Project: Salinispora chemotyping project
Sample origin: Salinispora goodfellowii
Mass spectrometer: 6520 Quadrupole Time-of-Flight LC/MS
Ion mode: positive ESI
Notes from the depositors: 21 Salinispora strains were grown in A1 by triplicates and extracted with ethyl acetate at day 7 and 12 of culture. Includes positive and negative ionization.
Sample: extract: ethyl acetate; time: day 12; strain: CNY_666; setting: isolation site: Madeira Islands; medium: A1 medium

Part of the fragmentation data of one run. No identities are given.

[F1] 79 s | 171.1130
MZ = { 126.0893,143.1173,143.1398,171.1107 };
height = { 0.780,0.715,0.232,1.000 };

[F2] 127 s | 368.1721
MZ = { 168.0541,185.0759,210.0509,227.0914,227.1223,243.0850,252.0856,253.1129,253.1584,254.0793,254.1168,254.7159,280.1262,282.1034,297.0981,297.1275,298.1358,298.1768,298.2639,326.1252,327.1501,351.2429,368.1708 };
height = { 0.140,0.296,0.408,0.459,0.058,0.309,0.326,0.282,0.066,0.398,0.068,0.041,0.083,0.268,0.082,0.127,1.000,0.127,0.044,0.072,0.214,0.061,0.434 };

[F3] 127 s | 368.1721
MZ = { 168.0495,169.0598,182.0670,182.2182,184.0840,185.0856,186.0617,199.0290,209.0286,209.0838,211.0279,212.0022,225.9443,226.0815,227.0918,236.0894,238.0838,239.0913,253.0874,253.1133,254.0752,254.1110,254.1435,282.1244,284.3423 };
height = { 0.531,0.309,0.262,0.189,0.267,0.396,0.270,0.045,0.111,0.344,0.276,0.054,0.082,0.367,1.000,0.098,0.448,0.045,0.350,0.109,0.537,0.108,0.119,0.652,0.099 };

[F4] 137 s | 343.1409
MZ = { 154.0435,174.0638,174.0863,188.0837,188.1274,199.0594,199.0880,209.0438,210.0712,215.0896,215.1486,227.0965,236.0179,243.0852,263.0905,267.0918,268.1172,283.2871,293.0995 };
height = { 0.338,0.220,0.059,0.978,0.075,0.485,0.060,0.092,0.352,0.655,0.064,0.235,0.053,1.000,0.090,0.198,0.186,0.156,0.272 };

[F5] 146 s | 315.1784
MZ = { 163.0700,163.0944,164.0169,164.0742,165.0907,177.0889,239.1275,240.1424 };
height = { 1.000,0.199,0.126,0.329,0.155,0.041,0.272,0.121 };

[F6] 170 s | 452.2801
MZ = { 119.0484,121.0647,133.0641,167.1039,176.1031,183.1173,204.1388,229.1187,231.0988,237.1636,241.1527,245.1286,246.1470,257.1710,276.1831,282.1812,289.1504,298.2038,299.1806,309.1855,324.2376,325.1896,364.2306,387.2386,409.2350,416.2620,435.2688,452.2816 };
height = { 0.271,0.105,0.212,0.130,0.098,0.151,0.143,0.086,0.138,0.098,0.250,0.147,0.177,0.181,0.136,0.109,0.099,0.182,0.094,0.122,0.379,0.115,0.110,0.133,0.092,0.262,0.190,1.000 };

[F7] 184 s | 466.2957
MZ = { 105.0701,107.0844,109.1029,109.1331,145.0653,157.0633,159.1156,159.1335,161.1267,171.1199,179.1091,183.0975,183.1211,187.0931,189.1340,203.1089,215.1092,263.1495,268.1218,275.1817,310.7273,319.2039,371.4517,381.2373,383.2158,387.2268,424.1871,466.2971 };
height = { 0.375,0.407,0.457,0.088,0.557,0.526,1.000,0.349,0.303,0.365,0.183,0.341,0.092,0.191,0.102,0.521,0.100,0.375,0.158,0.250,0.066,0.277,0.089,0.200,0.465,0.573,0.093,0.524 };

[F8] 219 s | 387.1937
MZ = { 175.0159,231.0779,275.0717,331.1329,332.1317,387.1942 };
height = { 0.678,0.077,0.144,1.000,0.094,0.149 };

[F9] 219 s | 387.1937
MZ = { 119.0840,128.0598,147.1159,175.0147,175.1704,187.0124,227.0463 };
height = { 0.140,0.085,0.118,1.000,0.043,0.093,0.174 };

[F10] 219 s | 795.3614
MZ = { 409.1722,409.3681,409.3969,795.3593 };
height = { 0.784,0.045,0.041,1.000 };

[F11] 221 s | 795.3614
MZ = { 409.1791,409.2178,795.3605 };
height = { 1.000,0.316,0.736 };

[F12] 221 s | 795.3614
MZ = { 409.1725,409.4051,410.1770,410.2141,410.7216,795.3616 };
height = { 1.000,0.046,0.253,0.113,0.099,0.241 };

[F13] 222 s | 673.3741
MZ = { 228.2306,281.8551,283.1533,284.0490,359.0990,359.2111,359.9504,360.2070,670.6129,673.3716 };
height = { 0.020,0.067,0.367,0.060,0.032,0.051,0.103,0.102,0.054,1.000 };

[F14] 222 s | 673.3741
MZ = { 206.0161,207.0950,279.1220,283.1521,283.2459,359.2045,360.0690,360.2024 };
height = { 0.043,0.238,0.062,1.000,0.128,0.053,0.118,0.134 };

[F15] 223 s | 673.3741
MZ = { 177.0908,207.0951,283.1521,409.1706,409.2420 };
height = { 1.000,0.757,0.711,0.312,0.061 };

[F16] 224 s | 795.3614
MZ = { 296.9655,406.9579,409.1724,409.4753,409.9266,410.1655,473.9105,539.8951,791.3338,795.3649 };
height = { 0.180,0.101,1.000,0.099,0.088,0.071,0.076,0.062,0.056,0.419 };

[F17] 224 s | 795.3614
MZ = { 221.0648,349.0681,409.1757,670.4327,765.7609 };
height = { 0.093,0.048,1.000,0.074,0.130 };

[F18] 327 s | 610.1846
MZ = { 274.8412,281.0475,355.0686,355.7965,371.0870,372.1126,403.7054,415.0275,607.5013,610.1818 };
height = { 0.023,0.310,0.549,0.061,0.101,0.031,0.033,0.048,0.024,1.000 };

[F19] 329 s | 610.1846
MZ = { 105.9995,147.0664,147.1011,173.1051,281.0492,281.0827,352.8294,352.9185,355.0688,356.0729,371.0974,374.3983,401.0963,415.0299,417.4554,473.9635,577.0997,593.1658,610.1835 };
height = { 0.019,0.162,0.017,0.019,0.149,0.020,0.024,0.033,0.173,0.176,0.058,0.026,0.019,0.029,0.024,0.020,0.029,0.050,1.000 };

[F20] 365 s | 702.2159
MZ = { 223.0611,232.0312,297.0755,316.2350,341.0150,355.0634,368.8428,368.8639,371.0530,371.0985,429.0875,429.1494,445.1180,463.1401,507.9758,559.4823,645.5349,645.5577,667.2003,668.1749,693.9619,702.2090 };
height = { 0.423,0.106,0.198,0.106,0.267,0.301,0.229,0.099,0.246,1.000,0.814,0.058,0.800,0.067,0.154,0.048,0.310,0.271,0.390,0.329,0.067,0.490 };

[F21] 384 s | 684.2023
MZ = { 128.9477,148.0611,221.0863,221.1476,223.0569,266.9949,281.0539,281.0764,282.0584,339.7628,341.0161,341.0532,341.1174,355.0617,400.9908,416.0326,429.0809,670.4056 };
height = { 0.066,0.380,0.501,0.052,0.364,0.193,0.214,0.125,0.060,0.074,1.000,0.148,0.045,0.119,0.292,0.361,0.362,0.059 };

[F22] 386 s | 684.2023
MZ = { 137.9138,218.0126,280.7335,310.2368,341.0145,341.8569,429.0842,570.4991,680.4708,684.2010 };
height = { 0.019,0.022,0.014,0.012,0.080,0.038,0.251,0.019,0.014,1.000 };

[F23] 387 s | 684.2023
MZ = { 147.0629,147.1138,207.0321,207.0862,209.0099,209.0286,221.0850,221.7842,223.0692,223.1074,281.0469,281.1596,341.0157,341.0604,341.1624,341.7151,342.0306,349.0226,355.0552,355.1793,400.9812,415.0283,415.0748,475.9822,481.7053,533.8402,576.3808,580.6170 };
height = { 1.000,0.060,0.818,0.040,0.116,0.102,0.248,0.048,0.361,0.055,0.500,0.098,0.950,0.091,0.060,0.070,0.127,0.074,0.059,0.047,0.715,0.337,0.068,0.122,0.054,0.047,0.196,0.042 };

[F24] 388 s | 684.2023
MZ = { 134.9631,207.0336,266.9994,282.0528,341.0101,342.0155,355.0727,356.0721,356.1046,356.1247,402.7427,423.7281,428.9371,429.0814,429.1168,429.1569,429.2140,429.7013,430.0850,430.1085,533.0847,577.1006,651.1282,684.2018 };
height = { 0.047,0.288,0.372,0.194,0.827,0.593,0.435,0.585,0.169,0.055,0.041,0.055,0.104,0.855,0.443,0.075,0.139,0.040,0.593,0.330,0.364,0.056,0.520,1.000 };

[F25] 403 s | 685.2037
MZ = { 223.9507,296.1104,341.0152,342.0178,343.7704,355.0706,356.0738,357.0435,427.8568,429.0874,429.1742,430.0914,668.5218,682.4597,685.2025 };
height = { 0.043,0.202,0.518,0.269,0.043,0.356,0.934,0.134,0.043,0.647,0.049,0.847,0.118,0.113,1.000 };

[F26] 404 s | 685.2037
MZ = { 145.8966,148.0734,193.1479,341.0197,342.0137,343.0176,343.0642,356.0659,388.1361,420.2399,493.1069,629.3751,642.9149 };
height = { 0.058,0.043,0.075,0.422,1.000,0.299,0.096,0.177,0.050,0.067,0.059,0.143,0.053 };

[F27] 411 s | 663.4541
MZ = { 124.8633,296.9775,368.7105,413.2572,467.4785,551.3304,582.2194,582.4545,607.3907,607.4390,608.3423,655.6578,660.2009,661.1311,663.4451 };
height = { 0.019,0.026,0.034,0.034,0.019,0.249,0.019,0.030,0.242,0.050,0.020,0.064,0.026,0.019,1.000 };
